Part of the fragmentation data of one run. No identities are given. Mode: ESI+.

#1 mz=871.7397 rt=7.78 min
mz rel_int
866.663 0.651
813.684 1.000
808.581 0.015
787.671 0.022
184.073 0.254

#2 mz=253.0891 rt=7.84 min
mz rel_int
253.089 0.099
217.019 0.046
195.036 1.000
152.989 0.022
134.979 0.031
116.968 0.326
88.937 0.020
59.064 0.392

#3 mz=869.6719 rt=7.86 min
mz rel_int
811.684 0.078
811.605 0.208
793.676 0.319
700.550 1.000
683.529 0.038
631.621 0.124
427.284 0.084
355.285 0.232
184.073 0.035
59.063 0.090

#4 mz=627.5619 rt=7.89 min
mz rel_int
609.524 0.348
591.496 0.763
550.492 0.429
549.487 0.626
521.453 0.358
381.300 0.524
355.285 0.846
354.272 0.403
353.270 1.000
311.237 0.863

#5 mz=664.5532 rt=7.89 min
mz rel_int
647.551 0.134
629.540 0.088
627.535 1.000
626.535 0.109
609.522 0.062
550.493 0.086
354.272 0.063
353.269 0.065
311.238 0.117
293.226 0.060

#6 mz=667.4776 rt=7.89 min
mz rel_int
664.570 0.607
664.457 0.257
647.551 0.282
629.541 0.182
627.534 1.000
626.543 0.081
608.396 0.128
550.495 0.102
391.313 0.085
314.277 0.095

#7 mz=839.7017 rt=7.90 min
mz rel_int
784.584 1.000
780.559 0.150
766.659 0.115
725.511 0.029
696.649 0.046
667.527 0.046
656.563 0.058
643.602 0.027
604.607 0.050
184.073 0.399

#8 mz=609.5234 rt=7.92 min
mz rel_int
609.525 0.151
595.530 0.343
577.576 0.217
577.518 1.000
576.573 0.086
559.563 0.047
339.289 0.412
313.273 0.457
265.271 0.173
264.268 0.162

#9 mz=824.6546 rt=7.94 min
mz rel_int
824.665 1.000
816.652 0.759
798.673 0.017
765.597 0.107
764.596 0.013
758.569 0.015
683.595 0.029
641.601 0.056
185.078 0.009
184.073 0.214

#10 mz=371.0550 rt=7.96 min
mz rel_int
371.055 0.343
353.043 0.023
339.289 1.000
329.006 0.090
310.996 0.042
268.950 0.021
265.253 0.019
195.035 0.342
184.854 0.016
116.967 0.053

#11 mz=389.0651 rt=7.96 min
mz rel_int
389.065 0.062
371.054 0.249
339.289 0.078
329.008 0.030
310.998 0.012
195.036 1.000
152.988 0.020
134.978 0.021
116.968 0.123

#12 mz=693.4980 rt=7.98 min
mz rel_int
688.586 1.000
671.562 0.885
653.548 0.833
633.472 0.481
576.504 0.122
389.304 0.487
339.289 0.664
321.209 0.155
315.267 0.166
59.063 0.230

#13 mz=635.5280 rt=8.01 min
mz rel_int
635.533 0.083
621.544 1.000
603.534 0.883
602.592 0.107
529.496 0.061
361.284 0.032
339.290 0.636
265.269 0.034
265.252 0.045
264.268 0.040

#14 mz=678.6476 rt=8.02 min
mz rel_int
671.560 0.488
670.593 0.125
670.541 0.131
661.539 0.176
605.538 0.216
601.519 0.573
407.315 0.113
381.300 0.827
379.285 1.000
263.237 0.109

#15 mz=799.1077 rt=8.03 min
mz rel_int
780.672 0.066
678.566 1.000
671.558 0.088
661.537 0.099
601.516 0.392
411.045 0.097
407.315 0.057
381.301 0.432
379.284 0.530
217.018 0.067

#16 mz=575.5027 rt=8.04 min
mz rel_int
575.504 0.374
561.526 0.654
561.412 0.024
341.306 1.000
340.233 0.013
287.238 0.015
285.278 0.019
267.261 0.019
219.223 0.015
185.135 0.012

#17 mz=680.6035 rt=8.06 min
mz rel_int
662.574 0.230
645.546 0.202
627.533 0.202
603.526 0.219
383.307 0.188
382.303 0.240
381.295 0.279
380.288 0.212
361.274 0.160
341.306 1.000

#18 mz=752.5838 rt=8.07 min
mz rel_int
752.577 1.000
684.526 0.144
684.203 0.863
683.522 0.253
680.576 0.400
603.525 0.100
429.089 0.253
407.313 0.129
359.028 0.132
355.071 0.143

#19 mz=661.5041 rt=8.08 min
mz rel_int
661.508 0.133
629.603 1.000
629.559 0.722
628.603 0.124
611.598 0.115
611.550 0.069
265.273 0.162
264.269 0.206
263.257 0.134
262.254 0.180

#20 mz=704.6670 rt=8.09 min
mz rel_int
704.665 1.000
668.594 0.660
668.527 0.075
667.527 0.035
646.611 0.017
628.600 0.032
383.317 0.011
313.276 0.015
184.073 0.025
59.064 0.151

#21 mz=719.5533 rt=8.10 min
mz rel_int
704.665 1.000
704.569 0.092
703.571 0.064
668.594 0.365
659.492 0.323
375.219 0.050
337.204 0.054
321.210 0.052
319.195 0.146
59.064 0.224

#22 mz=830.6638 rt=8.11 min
mz rel_int
830.671 1.000
812.690 0.128
728.581 0.571
711.553 0.046
668.654 0.193
650.641 0.112
632.625 0.042
623.505 0.065
407.316 0.212
184.073 0.110

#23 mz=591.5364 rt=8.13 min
mz rel_int
591.536 1.000
565.520 0.357
565.090 0.038
371.054 0.572
353.043 0.023
337.274 0.276
329.006 0.090
310.993 0.040
268.951 0.022
195.035 0.153

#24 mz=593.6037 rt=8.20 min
mz rel_int
593.596 1.000
575.539 0.114
575.503 0.031
339.297 0.024
327.336 0.205
327.307 0.047
310.310 0.463
309.325 0.188
195.038 0.024
83.086 0.016

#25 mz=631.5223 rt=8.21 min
mz rel_int
631.525 1.000
608.606 0.144
593.596 0.627
593.546 0.157
590.586 0.715
572.575 0.109
327.337 0.125
310.308 0.335
264.268 0.420
250.251 0.093

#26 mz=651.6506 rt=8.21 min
mz rel_int
651.646 0.177
648.628 1.000
648.570 0.241
631.531 0.105
630.620 0.321
630.554 0.059
618.614 0.088
282.279 0.058
264.268 0.375
252.269 0.080

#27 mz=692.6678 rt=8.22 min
mz rel_int
692.662 0.336
666.639 0.581
666.569 1.000
648.629 0.608
631.554 0.202
630.621 0.158
561.488 0.251
407.315 0.278
369.300 0.296
264.269 0.124

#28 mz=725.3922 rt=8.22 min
mz rel_int
725.400 0.235
692.668 0.587
666.637 0.716
666.569 1.000
648.627 0.620
631.554 0.215
630.616 0.293
561.484 0.260
407.313 0.243
369.299 0.230

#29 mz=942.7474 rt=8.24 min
mz rel_int
942.751 1.000
886.744 0.905
886.619 0.062
850.672 0.905
837.656 0.040
834.670 0.154
810.673 0.065
648.635 0.054
599.495 0.047
575.500 0.046

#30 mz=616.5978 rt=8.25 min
mz rel_int
616.600 1.000
598.594 0.079
581.547 0.072
557.149 0.100
498.157 0.124
280.260 0.068
268.259 0.049
264.266 0.216
262.253 0.183
250.252 0.173

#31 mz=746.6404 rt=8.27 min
mz rel_int
744.238 0.054
709.537 1.000
704.587 0.239
605.547 0.315
604.538 0.272
599.502 0.050
407.313 0.048
345.209 0.040
184.072 0.457
59.063 0.145

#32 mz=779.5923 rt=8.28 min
mz rel_int
779.598 1.000
746.602 0.905
745.606 0.304
744.621 0.036
709.533 0.167
605.551 0.113
604.534 0.065
480.379 0.041
184.073 0.092
183.065 0.065

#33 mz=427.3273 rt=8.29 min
mz rel_int
406.337 0.137
264.270 0.619
240.031 0.362
233.014 0.155
232.989 0.225
222.020 0.121
184.071 0.129
180.957 0.234
162.946 1.000
136.930 0.203

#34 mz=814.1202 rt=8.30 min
mz rel_int
795.690 1.000
776.646 0.210
651.647 0.063
633.637 0.383
628.549 0.102
615.626 0.099
355.283 0.067
265.273 0.097
264.269 0.149
184.073 0.179

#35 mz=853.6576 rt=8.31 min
mz rel_int
853.663 1.000
841.713 0.582
837.682 0.023
794.581 0.116
783.575 0.009
712.629 0.015
670.590 0.011
659.522 0.040
217.018 0.011
184.073 0.073

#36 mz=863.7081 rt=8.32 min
mz rel_int
863.696 0.820
853.666 1.000
853.548 0.014
841.716 0.128
804.622 0.116
794.583 0.144
712.632 0.013
680.631 0.062
670.585 0.017
659.521 0.042

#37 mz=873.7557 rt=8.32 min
mz rel_int
873.753 0.371
863.695 0.382
853.663 0.150
841.710 0.023
815.699 1.000
804.624 0.084
797.690 0.022
794.583 0.017
680.631 0.049
184.073 0.165

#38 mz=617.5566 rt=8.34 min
mz rel_int
614.572 0.141
599.596 0.031
582.543 0.147
579.535 1.000
343.312 0.035
341.305 0.516
314.277 0.036
313.273 0.490
263.256 0.095
262.252 0.109

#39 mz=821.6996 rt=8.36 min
mz rel_int
821.707 0.751
794.688 1.000
762.635 0.114
638.645 0.045
632.634 0.048
616.637 0.031
614.623 0.094
282.281 0.017
264.268 0.188
252.268 0.015

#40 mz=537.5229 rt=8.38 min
mz rel_int
537.523 0.139
341.305 1.000
313.272 0.240
285.278 0.024

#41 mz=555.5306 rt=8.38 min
mz rel_int
555.522 0.042
537.576 0.016
537.523 0.483
537.465 0.026
341.305 1.000
340.237 0.022
313.274 0.385
285.277 0.024
267.266 0.019
238.995 0.016

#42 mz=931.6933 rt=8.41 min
mz rel_int
931.701 1.000
928.748 0.009
896.744 0.021
878.708 0.201
834.676 0.079
834.609 0.171
737.643 0.009
695.565 0.009
651.456 0.011
616.500 0.010

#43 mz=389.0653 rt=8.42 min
mz rel_int
389.065 0.057
371.055 0.226
367.320 0.083
329.007 0.017
195.036 1.000
152.988 0.020
134.978 0.021
116.968 0.138

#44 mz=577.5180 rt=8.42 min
mz rel_int
577.516 0.319
563.537 1.000
561.762 0.012
371.052 0.054
307.301 0.012
265.250 0.013
195.035 0.143

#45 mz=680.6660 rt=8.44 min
mz rel_int
670.611 0.250
663.554 0.048
603.534 0.150
575.502 1.000
409.331 0.255
407.316 0.835
383.316 0.676
381.301 0.438
379.285 0.089
263.237 0.082

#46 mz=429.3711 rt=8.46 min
mz rel_int
429.373 0.554
371.054 0.081
339.290 1.000
265.252 0.027
205.123 0.036
195.035 0.044
177.090 0.029
165.091 0.188
163.110 0.039
149.096 0.026

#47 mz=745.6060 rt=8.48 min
mz rel_int
745.596 0.756
704.579 0.889
704.513 0.073
648.631 0.150
630.616 1.000
612.606 0.162
604.540 0.086
431.319 0.073
383.317 0.229
264.269 0.340

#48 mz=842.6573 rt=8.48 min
mz rel_int
824.703 0.099
745.589 1.000
704.581 0.565
630.617 0.771
612.601 0.125
604.540 0.131
383.315 0.095
264.268 0.157
195.036 0.878
184.073 0.458

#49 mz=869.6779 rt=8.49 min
mz rel_int
869.681 1.000
851.698 0.532
842.717 0.025
811.641 0.020
793.613 0.145
792.625 0.137
729.561 0.034
668.630 0.081
613.483 0.031
59.063 0.034

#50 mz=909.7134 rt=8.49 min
mz rel_int
909.718 1.000
869.680 0.481
851.695 0.128
811.641 0.016
793.612 0.076
792.625 0.023
729.556 0.023
629.477 0.023
613.484 0.024
575.501 0.016

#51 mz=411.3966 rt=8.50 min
mz rel_int
411.400 0.056
407.315 0.458
383.317 0.160
263.240 0.015
217.018 1.000

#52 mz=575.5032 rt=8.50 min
mz rel_int
575.504 1.000
411.398 0.023
411.366 0.007
411.048 0.048
407.317 0.113
383.316 0.040
313.276 0.007
263.236 0.013
239.235 0.012
217.018 0.284

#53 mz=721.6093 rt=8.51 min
mz rel_int
721.606 1.000
701.513 0.229
685.538 0.973
631.565 0.015
597.486 0.026
580.544 0.015
575.504 0.021
429.299 0.019
405.294 0.010
59.063 0.249

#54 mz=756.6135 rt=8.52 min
mz rel_int
756.615 1.000
739.589 0.075
721.608 0.456
721.514 0.058
701.514 0.085
685.538 0.286
651.537 0.075
457.333 0.057
435.348 0.078
409.331 0.105

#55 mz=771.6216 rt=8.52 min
mz rel_int
771.618 0.464
756.615 1.000
739.593 0.106
721.607 0.243
701.520 0.047
685.537 0.163
651.534 0.127
457.332 0.098
435.348 0.092
409.329 0.131

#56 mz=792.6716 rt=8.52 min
mz rel_int
792.669 0.926
771.614 0.786
756.613 1.000
721.612 0.164
685.540 0.130
651.534 0.270
519.404 0.180
495.405 0.114
493.386 0.193
491.373 0.198

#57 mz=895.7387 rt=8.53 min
mz rel_int
877.730 0.061
844.680 1.000
829.712 0.549
786.596 0.029
781.636 0.026
615.501 0.072
613.481 0.090
601.518 0.068
277.216 0.020
184.073 0.248

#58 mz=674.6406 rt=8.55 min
mz rel_int
674.637 0.438
657.582 0.242
656.633 1.000
638.621 0.092
616.173 0.082
613.609 0.240
613.483 0.674
409.331 0.477
264.268 0.177
262.254 0.386

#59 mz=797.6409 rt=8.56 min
mz rel_int
797.640 0.591
758.573 0.066
758.222 1.000
712.562 0.062
503.109 0.121
429.088 0.067
415.036 0.059
359.028 0.066
355.069 0.047
299.062 0.120

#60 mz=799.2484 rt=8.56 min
mz rel_int
799.250 0.453
797.632 1.000
797.540 0.073
758.221 0.430
712.555 0.110
605.075 0.275
587.056 0.103
411.047 0.854
217.018 0.583
59.064 0.052

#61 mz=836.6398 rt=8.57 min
mz rel_int
836.633 1.000
826.706 0.323
826.657 0.207
808.702 0.317
799.247 0.045
777.605 0.047
646.649 0.160
628.640 0.046
264.269 0.073
184.073 0.046

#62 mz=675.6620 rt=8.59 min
mz rel_int
657.635 0.214
657.580 1.000
657.489 0.061
639.490 0.027
622.570 0.030
601.518 0.983
601.419 0.034
387.288 0.030
263.257 0.028
262.252 0.028

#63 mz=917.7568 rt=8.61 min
mz rel_int
917.749 1.000
902.746 0.587
885.721 0.077
867.709 0.036
631.495 0.061
629.475 0.308
605.476 0.209
603.462 0.057
575.504 0.179
293.211 0.067

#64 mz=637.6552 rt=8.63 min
mz rel_int
619.621 1.000
601.611 0.095
597.486 0.071
589.610 0.019
283.283 0.032
282.279 0.035
265.272 0.197
264.269 0.249
253.272 0.018
252.268 0.023

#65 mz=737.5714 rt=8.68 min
mz rel_int
737.568 1.000
732.612 0.977
715.586 0.105
627.533 0.246
599.497 0.066
437.361 0.052
435.346 0.096
433.330 0.104
409.331 0.153
407.313 0.065

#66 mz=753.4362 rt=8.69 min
mz rel_int
737.569 1.000
737.456 0.022
732.614 0.245
732.547 0.034
715.584 0.039
627.535 0.078
435.344 0.023
433.329 0.027
409.331 0.032
407.316 0.023

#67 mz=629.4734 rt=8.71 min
mz rel_int
629.479 1.000
627.485 0.007
599.503 0.627
293.211 0.153
275.199 0.015
263.236 0.012

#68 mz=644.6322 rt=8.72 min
mz rel_int
644.633 0.949
629.552 0.038
629.476 1.000
626.620 0.072
599.500 0.233
293.211 0.159
280.263 0.037
264.269 0.069
262.253 0.308
250.252 0.030

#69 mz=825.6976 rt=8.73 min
mz rel_int
825.694 1.000
807.690 0.024
699.623 0.024
699.553 0.785
644.634 0.129
629.480 0.057
601.514 0.030
579.526 0.018
569.456 0.042
549.485 0.017

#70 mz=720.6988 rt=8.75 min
mz rel_int
720.693 0.094
703.587 0.064
615.534 0.072
601.517 0.316
573.487 1.000
547.473 0.078
423.346 0.313
421.330 0.297
407.315 0.066
263.238 0.026

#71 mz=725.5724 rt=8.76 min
mz rel_int
725.566 0.623
720.613 1.000
703.591 0.048
615.535 0.101
601.516 0.465
579.537 0.036
573.484 0.444
423.347 0.340
421.331 0.372
407.317 0.087

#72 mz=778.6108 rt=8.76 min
mz rel_int
756.610 1.000
739.587 0.032
725.570 0.058
720.610 0.043
651.534 0.142
601.519 0.031
455.314 0.116
411.346 0.485
311.234 0.033
293.227 0.023

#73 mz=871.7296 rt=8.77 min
mz rel_int
853.730 0.090
832.681 1.000
832.574 0.395
815.675 0.050
797.650 0.084
756.614 0.061
615.496 0.254
589.481 0.164
577.519 0.179
184.073 0.241

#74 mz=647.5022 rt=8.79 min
mz rel_int
647.500 0.476
383.317 1.000
382.112 0.015
259.067 0.015
239.240 0.033

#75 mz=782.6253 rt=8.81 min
mz rel_int
727.566 1.000
723.628 0.018
723.498 0.021
709.554 0.061
695.542 0.025
531.490 0.015
437.362 0.042
237.115 0.018
197.081 0.210
184.073 0.291

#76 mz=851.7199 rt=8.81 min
mz rel_int
851.709 1.000
833.702 0.018
782.570 0.811
727.566 0.228
599.504 0.058
595.471 0.030
575.500 0.020
571.471 0.016
437.363 0.022
184.073 0.115

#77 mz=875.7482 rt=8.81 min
mz rel_int
851.710 1.000
851.496 0.018
840.708 0.020
782.565 0.371
727.567 0.080
599.504 0.060
595.474 0.046
578.520 0.024
575.501 0.035
569.462 0.018

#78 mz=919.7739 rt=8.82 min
mz rel_int
919.765 1.000
906.772 0.554
871.737 0.111
853.732 0.027
615.498 0.096
589.483 0.075
577.519 0.121
533.421 0.023
493.388 0.020
59.064 0.024

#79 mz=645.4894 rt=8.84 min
mz rel_int
645.486 0.165
642.605 0.093
607.568 0.849
577.517 1.000
577.419 0.044
575.715 0.039
369.336 0.088
341.305 0.192
313.275 0.086
197.080 0.058

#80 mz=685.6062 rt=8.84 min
mz rel_int
685.609 0.516
668.618 0.345
633.577 1.000
607.563 0.166
580.531 0.127
577.517 0.158
411.339 0.081
369.337 0.281
341.304 0.097
339.289 0.228

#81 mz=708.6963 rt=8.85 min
mz rel_int
708.696 0.055
691.586 0.050
687.553 0.107
603.534 0.739
575.502 0.328
435.347 0.294
411.346 0.233
409.330 1.000
265.252 0.045
59.063 0.067

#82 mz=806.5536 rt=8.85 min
mz rel_int
806.559 1.000
744.591 0.110
727.561 0.045
708.615 0.030
603.531 0.151
599.504 0.147
575.502 0.072
409.332 0.089
197.080 0.025
184.072 0.207

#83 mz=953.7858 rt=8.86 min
mz rel_int
953.788 1.000
912.748 0.616
895.740 0.042
886.745 0.075
877.724 0.270
615.495 0.086
601.517 0.040
599.503 0.083
573.486 0.036
59.063 0.045

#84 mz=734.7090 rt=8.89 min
mz rel_int
717.601 0.067
672.627 1.000
629.550 0.019
601.520 0.357
573.487 0.130
463.378 0.139
437.363 0.340
435.347 0.324
263.237 0.020
184.072 0.050

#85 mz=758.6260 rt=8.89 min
mz rel_int
749.635 1.000
749.551 0.187
741.603 0.126
734.630 0.303
653.550 0.148
601.518 0.145
457.329 0.168
437.365 0.195
411.346 0.183
184.072 0.553

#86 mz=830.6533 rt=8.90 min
mz rel_int
758.576 1.000
749.630 0.128
741.602 0.037
734.633 0.045
689.644 0.264
653.546 0.059
457.332 0.068
437.361 0.040
411.349 0.065
184.073 0.280

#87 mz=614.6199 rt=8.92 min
mz rel_int
614.625 0.127
603.533 1.000
603.456 0.016
264.268 0.096
263.238 0.013

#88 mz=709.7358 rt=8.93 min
mz rel_int
632.633 0.047
604.538 1.000
603.535 0.140
576.506 0.047
412.351 0.476
411.347 0.351
410.334 0.126
409.332 0.097
408.319 0.637
407.315 0.483

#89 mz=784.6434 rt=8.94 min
mz rel_int
767.619 0.157
732.606 0.140
732.554 0.155
713.570 1.000
623.503 0.108
599.505 0.122
597.489 0.132
487.377 0.171
463.378 0.358
184.072 0.411

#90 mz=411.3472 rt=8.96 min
mz rel_int
411.349 0.094
407.318 0.110
217.017 1.000

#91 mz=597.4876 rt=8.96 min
mz rel_int
597.489 0.505
411.346 0.121
411.045 0.156
407.366 0.017
407.318 0.113
407.280 0.020
311.257 0.011
217.018 1.000
105.069 0.011

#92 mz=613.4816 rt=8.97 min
mz rel_int
613.483 1.000
605.539 0.274
605.480 0.682
597.488 0.409
411.342 0.051
411.044 0.201
407.312 0.059
293.211 0.178
277.216 0.082
217.018 0.283

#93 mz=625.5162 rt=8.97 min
mz rel_int
625.517 1.000
613.581 0.011
613.481 0.292
605.546 0.050
605.477 0.129
597.490 0.068
411.048 0.029
293.209 0.014
277.219 0.020
217.019 0.026

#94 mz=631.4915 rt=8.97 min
mz rel_int
631.492 1.000
629.488 0.011
625.519 0.854
613.485 0.142
605.540 0.033
605.472 0.070
597.485 0.035
411.046 0.012
293.212 0.154
275.202 0.015

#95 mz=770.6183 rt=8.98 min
mz rel_int
670.664 0.042
670.603 0.224
647.460 1.000
591.393 0.038
565.517 0.100
551.505 0.056
441.291 0.082
397.333 0.159
383.317 0.073
369.299 0.051

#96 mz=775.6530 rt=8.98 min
mz rel_int
775.654 0.635
770.664 0.107
770.620 0.440
670.598 0.239
647.460 1.000
565.520 0.120
471.351 0.108
397.331 0.134
383.316 0.081
59.063 0.107

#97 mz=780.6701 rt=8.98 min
mz rel_int
780.677 0.272
775.646 1.000
775.540 0.114
770.625 0.279
721.479 0.099
670.603 0.196
647.458 0.905
577.517 0.286
397.333 0.091
184.072 0.122

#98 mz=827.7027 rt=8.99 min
mz rel_int
827.711 1.000
780.661 0.071
780.550 0.525
775.656 0.196
775.607 0.071
647.459 0.187
577.518 0.158
575.506 0.043
571.469 0.080
184.073 0.044

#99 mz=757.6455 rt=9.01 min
mz rel_int
757.650 0.385
698.624 0.280
656.170 0.050
593.547 0.042
579.534 0.073
573.487 1.000
549.486 0.125
424.350 0.050
398.333 0.047
59.063 0.054

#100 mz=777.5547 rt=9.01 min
mz rel_int
777.563 0.043
760.633 1.000
743.615 0.105
599.502 0.289
573.489 0.061
571.471 0.034
465.397 0.050
463.377 0.382
461.360 0.045
184.073 0.119

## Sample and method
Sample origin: Rattus norvegicus
Preparation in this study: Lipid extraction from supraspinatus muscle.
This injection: health: rotator cuff tear; time: 30 days after surgery; material: supraspinatus muscle; setting: left shoulder
Data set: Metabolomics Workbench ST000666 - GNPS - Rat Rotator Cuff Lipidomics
